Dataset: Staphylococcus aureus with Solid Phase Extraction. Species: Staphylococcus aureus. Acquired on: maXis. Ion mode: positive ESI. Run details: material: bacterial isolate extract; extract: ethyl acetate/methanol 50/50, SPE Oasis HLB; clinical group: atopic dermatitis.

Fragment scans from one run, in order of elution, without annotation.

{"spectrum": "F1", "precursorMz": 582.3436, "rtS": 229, "mz": [244.1294, 245.1281, 171.1467, 147.0792, 136.0706, 116.0638, 469.2817, 263.1451, 239.1490, 453.2625], "rel": [9999, 2949, 2383, 1758, 1465, 1308, 1308, 1269, 1250, 1250]}

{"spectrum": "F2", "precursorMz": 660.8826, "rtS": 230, "mz": [344.1818, 395.2630, 227.1031, 345.1828, 296.1965, 472.2425, 229.1169, 197.1294, 584.3259, 297.2047], "rel": [9999, 3440, 1997, 1963, 1493, 1417, 980, 969, 704, 671]}

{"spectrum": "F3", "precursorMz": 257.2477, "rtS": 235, "mz": [257.2507, 239.2124, 85.0999, 197.1141, 216.9546, 146.0654], "rel": [9999, 4523, 2666, 2095, 1761, 524]}

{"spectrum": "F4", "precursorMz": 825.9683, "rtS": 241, "mz": [825.9612, 245.8940, 360.1973, 300.1101, 583.3284, 581.9601, 211.1440, 232.9198, 693.9385, 823.4196], "rel": [9999, 4372, 2815, 2023, 1883, 1860, 1442, 1442, 1442, 1442]}

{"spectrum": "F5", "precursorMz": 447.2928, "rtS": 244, "mz": [447.2981, 273.1388, 313.1119, 406.9840, 445.2902, 348.8595, 210.1294], "rel": [9999, 1005, 675, 633, 592, 248, 220]}

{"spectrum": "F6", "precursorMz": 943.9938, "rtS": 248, "mz": [943.9957, 537.2968, 515.8364, 345.1914, 849.5078, 156.0726, 616.8636, 315.1315, 229.1623, 181.0653], "rel": [9999, 1526, 1466, 1225, 1225, 1185, 1124, 1104, 1044, 1024]}

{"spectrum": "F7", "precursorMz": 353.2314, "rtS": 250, "mz": [353.2289, 351.1742, 247.1697, 293.1897, 196.8954, 165.0741, 121.0613, 216.9109, 329.2050], "rel": [9999, 2939, 1383, 1153, 1124, 1095, 1066, 1066, 720]}

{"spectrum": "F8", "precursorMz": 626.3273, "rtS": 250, "mz": [623.0344, 511.2608, 398.1898, 273.1313, 301.1269, 326.2100, 334.9531, 274.1411, 102.0551, 211.1435], "rel": [9999, 4646, 4450, 4128, 3935, 3420, 2484, 2355, 2323, 1936]}

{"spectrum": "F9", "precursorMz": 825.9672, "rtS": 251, "mz": [825.9666, 693.9394, 581.9333, 582.9284, 449.9183, 355.9211, 245.8958, 320.9096, 601.9161, 574.7391], "rel": [9999, 3408, 3222, 1992, 1750, 1676, 1564, 1378, 1229, 1192]}

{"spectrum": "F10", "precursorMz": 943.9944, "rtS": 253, "mz": [943.9886, 342.1771, 454.9352, 177.0978, 207.0935, 791.6282, 125.0645, 307.1613, 397.1966, 272.1510], "rel": [9999, 1246, 1123, 1016, 1016, 1000, 969, 954, 954, 939]}

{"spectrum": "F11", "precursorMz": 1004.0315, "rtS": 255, "mz": [943.9992, 945.0167, 629.3336, 275.0362, 294.9164, 699.2790, 197.0912, 584.3081, 657.3469, 402.8240], "rel": [9999, 3957, 2590, 2230, 2230, 2123, 1942, 1546, 1474, 1439]}

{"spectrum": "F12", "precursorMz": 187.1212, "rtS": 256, "mz": [187.1203, 181.1237, 162.9991, 103.0752, 163.1132], "rel": [9999, 904, 830, 793, 793]}

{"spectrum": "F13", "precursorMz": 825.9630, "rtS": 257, "mz": [825.9672, 245.9071, 229.1174, 111.0445, 335.9081, 469.9339, 365.9664, 684.0536, 244.9197, 610.3555], "rel": [9999, 2088, 2033, 2005, 1977, 1699, 1643, 1643, 1588, 1588]}

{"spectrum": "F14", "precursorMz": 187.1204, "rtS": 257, "mz": [187.1211, 163.1159, 167.0400, 181.9605], "rel": [9999, 1687, 1104, 1104]}

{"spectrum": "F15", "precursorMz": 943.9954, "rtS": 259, "mz": [943.9846, 872.4231, 883.6791, 838.0386, 174.0821, 217.1450, 397.2780, 231.1167, 707.3671, 344.1729], "rel": [9999, 954, 939, 861, 845, 845, 814, 798, 735, 688]}

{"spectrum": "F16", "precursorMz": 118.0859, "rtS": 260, "mz": [118.0846, 117.0890, 118.1217], "rel": [9999, 1955, 1019]}

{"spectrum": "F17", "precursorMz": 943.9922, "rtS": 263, "mz": [943.9907, 360.0695, 312.1162, 638.2724, 198.0692, 342.8825, 460.9943, 353.1606, 677.9758, 729.2539], "rel": [9999, 2325, 1942, 1878, 1783, 1752, 1496, 1401, 1369, 1338]}

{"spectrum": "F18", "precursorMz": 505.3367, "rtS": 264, "mz": [505.3327, 325.2021, 237.9617, 278.9637, 368.8796, 485.3495, 404.8447, 247.7263, 259.3210], "rel": [9999, 1616, 1432, 1224, 1085, 531, 439, 416, 416]}

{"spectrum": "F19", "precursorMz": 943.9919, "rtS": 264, "mz": [943.9865, 316.1261, 249.1344, 331.1442, 298.1010, 361.1918, 305.0710, 115.0318, 842.9466, 274.1033], "rel": [9999, 1525, 1394, 1372, 1329, 1177, 1155, 1111, 1111, 915]}

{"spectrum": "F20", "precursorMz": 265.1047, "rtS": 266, "mz": [265.1040, 121.0968, 243.0928, 115.1129, 249.0981], "rel": [9999, 2414, 2013, 1548, 1300]}

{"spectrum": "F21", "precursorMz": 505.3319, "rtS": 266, "mz": [505.3318, 250.1304, 244.0967, 229.0790, 282.1099, 354.1440, 491.9228, 286.0319, 328.2034, 503.2950], "rel": [9999, 1640, 1534, 1428, 1138, 926, 926, 846, 741, 529]}

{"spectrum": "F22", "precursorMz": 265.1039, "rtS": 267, "mz": [265.1053, 125.1357, 115.0764, 118.0963, 224.1102, 173.1529, 240.9712, 225.1062], "rel": [9999, 1168, 1115, 867, 814, 690, 690, 619]}

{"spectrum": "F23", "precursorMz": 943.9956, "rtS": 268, "mz": [943.9934, 317.9559, 517.7613, 304.1573, 326.9088, 131.1194, 339.0511, 942.4919, 811.3798, 285.1346], "rel": [9999, 1223, 1024, 839, 740, 697, 697, 640, 626, 597]}

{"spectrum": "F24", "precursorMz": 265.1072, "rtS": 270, "mz": [265.1076, 248.2432, 223.1315], "rel": [9999, 1731, 801]}

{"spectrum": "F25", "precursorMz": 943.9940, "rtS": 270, "mz": [943.9803, 205.1115, 356.2010, 185.0738, 933.3514, 941.4279, 694.9548, 596.9756, 264.1495, 860.9368], "rel": [9999, 1211, 888, 794, 727, 727, 632, 538, 498, 457]}

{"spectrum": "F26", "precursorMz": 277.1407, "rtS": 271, "mz": [277.1410, 91.0563, 135.1157], "rel": [9999, 1399, 1269]}

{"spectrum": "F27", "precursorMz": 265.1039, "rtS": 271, "mz": [265.1045, 205.1329, 202.1026, 241.8686, 233.1020], "rel": [9999, 958, 839, 559, 419]}

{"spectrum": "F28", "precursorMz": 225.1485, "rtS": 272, "mz": [225.1484, 190.0234, 195.0976, 159.9702], "rel": [9999, 962, 962, 401]}

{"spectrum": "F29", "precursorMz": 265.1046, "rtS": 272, "mz": [265.1064, 222.9096, 249.2160, 247.2265], "rel": [9999, 1723, 940, 564]}

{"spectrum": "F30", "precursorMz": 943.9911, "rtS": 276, "mz": [944.0005, 424.9724, 582.2365, 709.3411, 426.8929, 941.4457, 469.0027, 405.0999, 922.8968, 772.9545], "rel": [9999, 1366, 1071, 778, 714, 714, 693, 672, 672, 651]}
